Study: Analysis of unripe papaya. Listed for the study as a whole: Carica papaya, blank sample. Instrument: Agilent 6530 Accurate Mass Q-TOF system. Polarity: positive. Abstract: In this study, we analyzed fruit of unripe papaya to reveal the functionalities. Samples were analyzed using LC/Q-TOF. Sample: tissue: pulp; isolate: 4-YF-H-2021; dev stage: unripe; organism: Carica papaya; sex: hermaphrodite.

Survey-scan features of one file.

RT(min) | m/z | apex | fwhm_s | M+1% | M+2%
34.38 | 117.091 | 1.3e3 | 5 | - | -
34.39 | 114.090 | 1.9e3 | 22 | - | -
34.40 | 130.050 | 1.7e3 | 9 | - | -
34.42 | 398.230 | 1.9e3 | 16 | - | -
34.43 | 494.169 | 1.6e3 | 5 | 33 | 27
34.44 | 297.080 | 2.1e3 | 5 | 20 | 22
34.44 | 447.114 | 1.7e3 | 5 | 41 | -
34.44 | 371.099 | 2.4e3 | 6 | - | -
34.45 | 230.246 | 1.3e3 | 4 | - | -
34.45 | 465.126 | 1.2e3 | 6 | - | -
34.45 | 117.093 | 1.4e3 | 3 | - | -
34.46 | 297.082 | 1.7e3 | 3 | - | -
34.47 | 441.299 | 2.6e3 | 23 | 26 | -
34.47 | 304.294 | 1.3e3 | 5 | - | -
34.48 | 172.096 | 2.3e3 | 4 | - | -
34.50 | 419.469 | 1.9e3 | 3 | - | -
34.50 | 760.578 | 1.6e3 | 35 | - | -
34.50 | 244.187 | 1.5e3 | 2 | - | -
34.50 | 280.160 | 1.2e3 | 15 | - | -
34.51 | 529.420 | 1.4e3 | 2 | - | -
34.52 | 342.397 | 2.5e3 | 7 | - | -
34.52 | 158.081 | 1.5e3 | 10 | - | -
34.52 | 369.424 | 1.8e3 | 27 | - | -
34.52 | 279.224 | 1.7e3 | 7 | - | -
34.53 | 205.085 | 1.7e3 | 34 | - | -
34.53 | 392.284 | 1.3e3 | 10 | - | -
34.54 | 664.453 | 2.3e3 | 68 | 33 | -
34.54 | 130.049 | 1.9e3 | 6 | - | -
34.54 | 244.190 | 1.5e3 | 7 | - | -
34.54 | 228.194 | 3.0e3 | 21 | 24 | -
34.54 | 328.259 | 1.4e3 | 8 | - | -
34.54 | 207.161 | 1.3e3 | 5 | - | -
34.55 | 172.096 | 2.5e3 | 32 | - | -
34.55 | 205.087 | 2.1e3 | 2 | - | -
34.55 | 336.309 | 1.5e3 | 8 | - | -
34.55 | 449.330 | 1.4e3 | 5 | - | -
34.56 | 226.178 | 1.9e3 | 9 | - | -
34.56 | 424.360 | 1.2e3 | 5 | - | -
34.56 | 529.415 | 1.8e3 | 30 | - | -
34.56 | 230.245 | 1.3e3 | 28 | - | -
34.57 | 244.188 | 1.4e3 | 6 | - | -
34.57 | 427.370 | 1.4e3 | 8 | - | -
34.57 | 130.050 | 2.0e3 | 27 | - | -
34.58 | 419.473 | 1.5e3 | 2 | - | -
34.59 | 452.334 | 1.8e3 | 6 | - | -
34.59 | 493.348 | 3.5e3 | 41 | - | -
34.59 | 570.456 | 1.5e3 | 15 | - | -
34.59 | 396.331 | 1.2e3 | 3 | - | -
34.60 | 207.158 | 1.3e3 | 3 | - | -
34.60 | 193.142 | 1.3e3 | 28 | - | -
34.61 | 440.355 | 1.2e3 | 60 | - | -
34.61 | 441.302 | 1.9e3 | 11 | - | -
34.61 | 488.561 | 1.6e3 | 2 | - | -
34.61 | 117.091 | 1.4e3 | 30 | - | -
34.61 | 457.272 | 1.3e3 | 8 | - | -
34.62 | 353.322 | 1.3e3 | 5 | - | -
34.62 | 516.420 | 1.4e3 | 13 | - | -
34.63 | 441.295 | 2.1e3 | 2 | 30 | -
34.63 | 261.109 | 2.3e3 | 14 | - | -
34.64 | 427.370 | 1.5e3 | 2 | - | -
34.64 | 503.410 | 2.4e3 | 30 | - | -
34.65 | 380.332 | 1.4e3 | 7 | - | -
34.66 | 410.369 | 1.5e3 | 9 | - | -
34.66 | 388.391 | 1.5e3 | 15 | - | -
34.67 | 452.325 | 1.8e3 | 2 | - | -
34.67 | 328.257 | 1.3e3 | 4 | - | -
34.68 | 694.490 | 1.3e3 | 13 | 54 | -
34.68 | 419.474 | 1.4e3 | 4 | - | -
34.68 | 457.269 | 1.3e3 | 3 | - | -
34.69 | 404.160 | 1.5e3 | 4 | - | -
34.70 | 526.427 | 1.7e3 | 12 | - | -
34.70 | 427.370 | 1.6e3 | 7 | - | -
34.70 | 494.351 | 1.4e3 | 22 | - | -
34.70 | 626.496 | 1.2e3 | 26 | - | -
34.71 | 369.424 | 2.2e3 | 13 | - | -
34.72 | 452.333 | 1.7e3 | 2 | - | -
34.72 | 392.288 | 1.4e3 | 8 | - | -
34.72 | 336.304 | 1.4e3 | 4 | - | -
34.72 | 240.130 | 1.3e3 | 7 | - | -
34.73 | 312.362 | 2.1e3 | 2 | - | -
34.73 | 509.321 | 2.9e3 | 32 | - | -
34.74 | 158.081 | 1.2e3 | 15 | - | -
34.75 | 328.258 | 1.3e3 | 5 | - | -
34.77 | 251.044 | 1.4e3 | 4 | - | -
34.78 | 419.473 | 1.8e3 | 1 | - | -
34.78 | 369.428 | 1.8e3 | 1 | - | -
34.78 | 283.169 | 1.6e3 | 4 | - | -
34.78 | 304.295 | 1.3e3 | 6 | - | -
34.79 | 137.059 | 2.2e3 | 5 | - | -
34.80 | 245.115 | 1.6e3 | 4 | - | -
34.81 | 275.161 | 1.3e3 | 6 | - | -
34.82 | 228.194 | 2.9e3 | 21 | - | -
34.82 | 268.260 | 1.6e3 | 3 | - | -
34.82 | 482.401 | 2.4e3 | 13 | 38 | -
34.83 | 343.208 | 2.2e3 | 6 | - | -
34.83 | 226.177 | 1.3e3 | 8 | - | -
34.84 | 392.284 | 1.4e3 | 8 | 29 | -
34.85 | 244.190 | 1.5e3 | 17 | - | -
34.85 | 369.424 | 2.3e3 | 6 | - | -
34.85 | 427.369 | 1.7e3 | 4 | - | -
34.86 | 205.083 | 1.6e3 | 6 | - | -
34.87 | 122.095 | 1.3e3 | 27 | - | -
34.87 | 155.149 | 1.2e3 | 17 | - | -
34.88 | 256.262 | 2.9e3 | 5 | 22 | -
34.88 | 453.321 | 1.6e3 | 11 | - | -
34.88 | 457.271 | 1.4e3 | 7 | - | -
34.88 | 158.151 | 1.3e3 | 16 | - | -
34.89 | 438.375 | 3.5e3 | 12 | 34 | -
34.89 | 366.406 | 1.6e3 | 13 | - | -
34.89 | 275.164 | 1.3e3 | 4 | - | -
34.90 | 441.300 | 2.3e3 | 14 | - | -
34.90 | 388.390 | 1.2e3 | 5 | - | -
34.93 | 405.297 | 1.2e3 | 5 | - | -
34.94 | 366.404 | 1.4e3 | 2 | - | -
34.94 | 392.282 | 1.2e3 | 2 | - | -
34.95 | 205.086 | 1.4e3 | 6 | - | -
34.95 | 199.168 | 1.3e3 | 7 | - | -
34.96 | 427.309 | 1.3e3 | 12 | - | -
34.96 | 452.324 | 1.8e3 | 5 | - | -
34.96 | 477.364 | 1.6e3 | 38 | - | -
34.97 | 427.371 | 1.6e3 | 9 | 37 | -
34.97 | 388.389 | 1.3e3 | 9 | - | -
34.97 | 207.158 | 1.3e3 | 20 | - | -
34.97 | 193.144 | 1.4e3 | 6 | - | -
34.98 | 275.163 | 1.5e3 | 12 | - | -
34.98 | 158.151 | 1.3e3 | 13 | - | -
35.00 | 115.083 | 1.3e3 | 3 | - | -
35.00 | 450.354 | 2.8e3 | 41 | - | -
35.00 | 333.298 | 1.9e3 | 15 | - | -
35.00 | 721.501 | 1.2e3 | 9 | - | -
35.01 | 151.096 | 1.6e3 | 13 | - | -
35.01 | 626.495 | 1.6e3 | 14 | - | -
35.01 | 395.352 | 1.5e3 | 9 | - | -
35.01 | 441.301 | 2.3e3 | 16 | 32 | -
35.03 | 107.070 | 2.8e3 | 14 | - | -
35.03 | 158.081 | 1.3e3 | 13 | - | -
35.04 | 392.287 | 1.2e3 | 15 | - | -
35.05 | 261.108 | 2.2e3 | 26 | - | -
35.05 | 457.272 | 1.6e3 | 15 | - | -
35.05 | 112.086 | 1.6e3 | 44 | - | -
35.06 | 427.311 | 1.2e3 | 4 | - | -
35.06 | 230.245 | 1.3e3 | 13 | - | -
35.07 | 449.334 | 1.3e3 | 20 | - | -
35.07 | 490.396 | 1.3e3 | 7 | - | -
35.07 | 289.269 | 2.1e3 | 10 | - | -
35.08 | 477.368 | 1.3e3 | 2 | - | -
35.09 | 626.499 | 1.3e3 | 11 | - | -
35.10 | 193.142 | 1.2e3 | 19 | - | -
35.12 | 205.086 | 1.3e3 | 5 | - | -
35.12 | 306.296 | 1.7e3 | 13 | - | -
35.13 | 289.271 | 2.0e3 | 10 | - | -
35.13 | 477.364 | 1.5e3 | 9 | - | -
35.13 | 427.312 | 1.2e3 | 2 | - | -
35.13 | 452.330 | 2.0e3 | 6 | - | -
35.16 | 172.096 | 2.2e3 | 7 | - | -
35.16 | 226.179 | 1.4e3 | 16 | - | -
35.17 | 366.406 | 1.7e3 | 13 | - | -
35.17 | 205.084 | 1.7e3 | 9 | - | -
35.17 | 427.309 | 1.2e3 | 10 | 55 | -
35.18 | 511.516 | 1.4e3 | 4 | - | -
35.18 | 258.268 | 1.3e3 | 5 | - | -
35.19 | 275.161 | 1.2e3 | 7 | - | -
35.20 | 493.348 | 1.6e3 | 7 | - | -
35.20 | 230.243 | 1.3e3 | 3 | - | -
35.21 | 403.230 | 1.9e3 | 12 | - | -
35.21 | 427.368 | 1.5e3 | 7 | - | -
35.21 | 256.389 | 2.2e3 | 1 | - | -
35.22 | 449.327 | 1.3e3 | 7 | - | -
35.22 | 405.301 | 1.3e3 | 7 | - | -
35.22 | 452.328 | 1.7e3 | 2 | - | -
35.23 | 452.321 | 1.8e3 | 6 | - | -
35.25 | 401.237 | 1.8e3 | 4 | - | -
35.26 | 484.382 | 1.2e3 | 22 | - | -
35.26 | 122.095 | 1.4e3 | 20 | - | -
35.27 | 499.303 | 1.8e3 | 3 | - | -
35.27 | 101.070 | 1.9e3 | 5 | - | -
35.27 | 59.060 | 3.4e3 | 8 | - | -
35.27 | 233.115 | 1.7e3 | 2 | - | -
35.28 | 352.310 | 1.3e3 | 4 | - | -
35.28 | 296.126 | 2.8e3 | 6 | 20 | -
35.28 | 443.284 | 2.1e3 | 7 | 42 | -
35.29 | 442.271 | 2.4e3 | 6 | - | -
35.29 | 304.295 | 1.3e3 | 20 | - | -
35.30 | 401.241 | 1.5e3 | 2 | - | -
35.30 | 471.329 | 1.5e3 | 8 | 29 | -
35.32 | 230.245 | 1.4e3 | 5 | - | -
35.32 | 452.325 | 1.5e3 | 3 | - | -
35.33 | 405.278 | 1.4e3 | 4 | - | -
35.33 | 427.359 | 1.4e3 | 2 | - | -
35.33 | 394.349 | 1.3e3 | 13 | - | -
35.34 | 341.394 | 2.0e3 | 27 | - | -
35.35 | 130.049 | 1.5e3 | 7 | - | -
35.36 | 352.310 | 1.3e3 | 4 | - | -
35.37 | 471.338 | 1.2e3 | 4 | - | -
35.37 | 405.288 | 1.3e3 | 3 | - | -
35.37 | 158.152 | 1.2e3 | 8 | - | -
35.37 | 546.481 | 1.2e3 | 7 | 52 | -
35.38 | 452.320 | 1.6e3 | 4 | - | -
35.38 | 441.311 | 1.3e3 | 6 | - | -
35.38 | 130.052 | 1.3e3 | 3 | - | -
35.38 | 394.352 | 1.3e3 | 1 | - | -
35.38 | 452.332 | 1.7e3 | 5 | - | -
35.38 | 546.486 | 1.5e3 | 5 | 42 | -
35.39 | 502.404 | 1.5e3 | 18 | - | -
35.40 | 405.295 | 1.4e3 | 5 | 43 | -
35.42 | 626.495 | 1.3e3 | 7 | - | -
35.42 | 130.050 | 1.6e3 | 15 | - | -
35.42 | 420.212 | 1.4e3 | 7 | - | -
35.42 | 115.082 | 1.3e3 | 4 | - | -
35.43 | 172.095 | 2.2e3 | 2 | - | -
35.44 | 477.359 | 1.7e3 | 11 | - | -
35.45 | 193.143 | 1.2e3 | 15 | - | -
35.45 | 117.091 | 1.2e3 | 19 | - | -
35.47 | 427.369 | 1.6e3 | 2 | - | -
35.47 | 352.312 | 1.3e3 | 6 | - | -
35.48 | 321.204 | 3.3e3 | 6 | - | -
35.48 | 449.331 | 1.3e3 | 16 | - | -
35.49 | 207.160 | 1.2e3 | 6 | - | -
35.50 | 452.324 | 1.9e3 | 3 | - | -
35.51 | 268.261 | 1.3e3 | 6 | - | -
35.51 | 193.140 | 1.2e3 | 3 | - | -
35.51 | 112.086 | 1.9e3 | 10 | - | -
35.51 | 230.245 | 1.4e3 | 12 | - | -
35.51 | 226.178 | 1.4e3 | 17 | - | -
35.52 | 427.309 | 1.4e3 | 2 | - | -
35.53 | 352.310 | 1.3e3 | 10 | - | -
35.54 | 172.097 | 2.5e3 | 19 | - | -
35.54 | 403.231 | 1.7e3 | 21 | - | -
35.54 | 205.085 | 1.5e3 | 5 | - | -
35.55 | 452.340 | 1.5e3 | 8 | - | -
35.56 | 292.196 | 1.5e3 | 5 | - | -
35.57 | 427.308 | 1.3e3 | 2 | - | -
35.58 | 346.976 | 1.3e3 | 4 | - | -
35.61 | 427.359 | 1.9e3 | 1 | - | -
35.61 | 414.425 | 1.2e3 | 6 | - | -
35.61 | 456.290 | 1.3e3 | 6 | - | -
35.62 | 172.095 | 2.1e3 | 7 | - | -
35.63 | 572.437 | 1.3e3 | 4 | - | -
35.63 | 115.084 | 1.2e3 | 12 | - | -
35.66 | 419.470 | 1.5e3 | 2 | - | -
35.66 | 686.563 | 1.2e3 | 2 | - | -
35.67 | 727.597 | 2.1e3 | 5 | - | -
35.67 | 421.320 | 2.1e3 | 17 | - | -
35.67 | 226.180 | 1.3e3 | 3 | - | -
35.67 | 313.269 | 1.3e3 | 6 | - | -
35.67 | 304.296 | 1.2e3 | 13 | - | -
35.68 | 331.281 | 3.0e3 | 6 | - | -
35.68 | 427.371 | 1.8e3 | 4 | - | -
35.68 | 728.599 | 1.5e3 | 5 | - | -
35.69 | 760.577 | 1.7e3 | 59 | - | -
35.69 | 707.496 | 1.2e3 | 5 | 49 | -
35.70 | 551.498 | 1.2e3 | 21 | - | -
35.70 | 686.562 | 1.2e3 | 2 | - | -
35.70 | 405.298 | 1.2e3 | 6 | - | -
35.72 | 133.064 | 1.4e3 | 6 | - | -
35.72 | 392.285 | 1.7e3 | 28 | 26 | -
35.73 | 265.250 | 3.1e3 | 7 | - | -
35.73 | 155.108 | 1.7e3 | 6 | - | -
35.74 | 369.577 | 2.6e3 | 2 | - | -
35.75 | 180.072 | 2.7e3 | 11 | - | -
35.75 | 247.238 | 1.4e3 | 6 | - | -
35.77 | 411.169 | 1.4e3 | 6 | - | -
35.78 | 275.162 | 1.2e3 | 5 | - | -
35.79 | 427.373 | 2.5e3 | 6 | - | -
35.79 | 449.328 | 1.3e3 | 7 | - | -
35.79 | 427.307 | 1.2e3 | 4 | - | -
35.80 | 664.461 | 1.4e3 | 7 | - | -
35.81 | 452.365 | 3.8e3 | 5 | - | -
35.81 | 226.181 | 2.1e3 | 6 | - | -
35.82 | 230.246 | 1.4e3 | 17 | - | -
35.83 | 130.050 | 1.8e3 | 47 | - | -
35.83 | 341.394 | 1.4e3 | 20 | - | -
35.83 | 453.373 | 1.2e3 | 2 | - | -
35.83 | 278.209 | 2.4e3 | 6 | - | -
35.83 | 369.576 | 1.5e3 | 6 | - | -
35.84 | 279.213 | 1.3e3 | 2 | - | -
35.85 | 760.576 | 2.8e3 | 9 | - | -
35.85 | 477.363 | 1.5e3 | 14 | - | -
35.85 | 628.371 | 1.3e3 | 6 | - | -
35.86 | 830.664 | 3.6e3 | 34 | 52 | -
35.86 | 786.595 | 2.7e3 | 9 | 54 | 27
35.86 | 798.638 | 2.5e3 | 22 | - | -
35.86 | 59.059 | 2.3e3 | 7 | - | -
35.86 | 761.575 | 1.4e3 | 9 | - | -
35.86 | 668.612 | 1.3e3 | 15 | - | -
35.87 | 281.246 | 1.4e3 | 5 | - | -
35.87 | 444.387 | 1.3e3 | 12 | - | -
35.87 | 338.266 | 2.5e3 | 4 | - | -
35.88 | 758.565 | 1.3e3 | 8 | - | -
35.88 | 493.385 | 1.3e3 | 2 | - | -
35.88 | 453.370 | 1.7e3 | 2 | - | -
35.88 | 338.336 | 1.3e3 | 7 | - | -
35.89 | 172.129 | 1.8e3 | 5 | - | -
35.89 | 781.630 | 1.3e3 | 11 | - | -
35.89 | 127.109 | 1.3e3 | 6 | - | -
35.89 | 628.375 | 1.3e3 | 14 | - | -
35.89 | 476.355 | 1.2e3 | 6 | - | -
35.89 | 852.646 | 1.2e3 | 17 | - | -
35.90 | 205.084 | 1.4e3 | 6 | - | -
35.90 | 799.645 | 1.4e3 | 3 | - | -
35.90 | 698.581 | 1.3e3 | 1 | - | -
35.92 | 244.189 | 1.6e3 | 14 | - | -
35.93 | 403.230 | 1.8e3 | 14 | - | -
35.93 | 540.443 | 1.5e3 | 16 | - | -
35.93 | 352.307 | 1.2e3 | 11 | - | -
35.93 | 172.095 | 2.5e3 | 13 | - | -
35.93 | 59.057 | 1.4e3 | 2 | - | -
35.94 | 317.266 | 1.6e3 | 9 | - | -
35.94 | 435.343 | 2.8e3 | 16 | - | -
35.94 | 392.286 | 2.1e3 | 30 | - | -
35.94 | 799.640 | 1.2e3 | 5 | - | -
35.95 | 334.293 | 1.4e3 | 9 | - | -
35.95 | 115.082 | 1.3e3 | 10 | - | -
35.96 | 186.148 | 1.5e3 | 6 | - | -
35.96 | 304.295 | 1.2e3 | 4 | - | -
35.96 | 115.085 | 1.2e3 | 1 | - | -
35.97 | 453.375 | 2.9e3 | 12 | - | -
35.97 | 604.408 | 1.3e3 | 1 | 42 | -
36.00 | 284.283 | 1.6e3 | 9 | - | -
36.00 | 716.549 | 1.4e3 | 5 | 59 | -
36.00 | 155.150 | 1.3e3 | 1 | - | -
36.00 | 421.320 | 2.1e3 | 19 | - | -
36.00 | 115.086 | 1.4e3 | 1 | - | -
36.00 | 403.233 | 1.3e3 | 4 | - | -
36.01 | 158.079 | 1.3e3 | 2 | - | -
36.02 | 172.131 | 1.9e3 | 6 | - | -
36.02 | 115.083 | 1.4e3 | 2 | - | -
36.03 | 449.330 | 1.3e3 | 11 | - | -
36.04 | 193.143 | 1.4e3 | 29 | - | -
36.05 | 760.576 | 1.4e3 | 15 | - | -
36.06 | 799.641 | 1.4e3 | 8 | - | -
36.06 | 726.613 | 1.2e3 | 6 | - | -
36.07 | 403.230 | 1.4e3 | 11 | - | -
36.08 | 352.308 | 1.2e3 | 9 | - | -
36.10 | 230.245 | 1.3e3 | 13 | - | -
36.11 | 672.523 | 1.8e3 | 8 | - | -
36.12 | 172.096 | 2.3e3 | 12 | - | -
36.12 | 419.473 | 1.3e3 | 3 | - | -
36.12 | 392.288 | 1.6e3 | 1 | - | -
36.12 | 780.630 | 1.6e3 | 32 | - | -
36.13 | 291.196 | 2.5e3 | 3 | - | -
36.13 | 412.386 | 1.4e3 | 6 | - | -
36.13 | 408.362 | 2.1e3 | 5 | - | -
36.14 | 496.417 | 2.0e3 | 19 | - | -
36.15 | 368.574 | 2.0e3 | 3 | - | -
36.15 | 799.640 | 1.6e3 | 24 | - | -
36.16 | 435.341 | 1.3e3 | 6 | - | -
36.16 | 103.955 | 1.5e3 | 13 | - | -
36.17 | 449.328 | 1.5e3 | 4 | - | -
36.17 | 115.083 | 1.7e3 | 23 | - | -
36.17 | 453.372 | 1.4e3 | 2 | - | -
36.18 | 336.319 | 1.7e3 | 6 | - | -
36.18 | 798.639 | 2.3e3 | 19 | - | -
36.20 | 158.080 | 1.2e3 | 15 | - | -
36.21 | 453.380 | 1.5e3 | 2 | - | -
36.21 | 336.320 | 1.4e3 | 6 | - | -
36.21 | 628.494 | 2.4e3 | 7 | - | -
36.21 | 312.359 | 1.8e3 | 28 | - | -
36.21 | 421.321 | 1.6e3 | 13 | - | -
36.21 | 403.230 | 1.4e3 | 6 | - | -
36.21 | 412.381 | 1.2e3 | 2 | - | -
36.22 | 151.095 | 1.3e3 | 9 | - | -
36.22 | 444.392 | 1.3e3 | 11 | - | -
36.22 | 244.188 | 1.3e3 | 8 | - | -
36.22 | 364.339 | 2.8e3 | 9 | 29 | -
36.23 | 172.095 | 1.8e3 | 3 | - | -
36.24 | 144.980 | 1.2e3 | 37 | - | -
36.24 | 308.290 | 1.3e3 | 5 | - | -
36.25 | 427.363 | 1.8e3 | 2 | - | -
36.25 | 440.356 | 1.3e3 | 21 | - | -
36.25 | 760.571 | 1.2e3 | 2 | - | -
36.26 | 244.192 | 1.2e3 | 2 | - | -
36.27 | 228.194 | 3.3e3 | 33 | - | -
36.27 | 285.220 | 1.4e3 | 7 | - | -
36.27 | 628.373 | 1.3e3 | 16 | - | -
36.30 | 433.328 | 1.9e3 | 32 | - | -
36.31 | 572.435 | 1.2e3 | 7 | - | -
36.31 | 584.470 | 2.6e3 | 7 | - | -
36.31 | 427.371 | 2.5e3 | 11 | - | -
36.32 | 399.233 | 2.2e3 | 17 | - | -
36.32 | 408.365 | 2.8e3 | 19 | - | -
36.33 | 163.130 | 3.3e3 | 43 | - | -
36.33 | 403.231 | 1.6e3 | 17 | - | -
36.33 | 698.585 | 1.4e3 | 20 | - | -
36.34 | 427.366 | 2.3e3 | 6 | - | -
36.34 | 172.097 | 2.2e3 | 12 | - | -
36.34 | 244.189 | 1.5e3 | 8 | - | -
36.34 | 780.635 | 1.6e3 | 8 | - | -
36.36 | 489.394 | 1.8e3 | 27 | - | -
36.37 | 452.367 | 2.4e3 | 3 | - | -
36.37 | 684.198 | 1.6e3 | 28 | - | -
36.37 | 364.338 | 2.7e3 | 11 | 26 | -
36.37 | 449.333 | 1.5e3 | 4 | - | -
36.39 | 444.391 | 1.5e3 | 10 | - | -
36.39 | 663.454 | 1.4e3 | 16 | - | -
36.39 | 372.100 | 2.0e3 | 6 | - | -
36.39 | 628.371 | 1.4e3 | 8 | - | -
36.39 | 572.427 | 1.3e3 | 2 | - | -
36.39 | 704.511 | 1.2e3 | 2 | - | -
36.41 | 107.070 | 1.8e3 | 19 | - | -
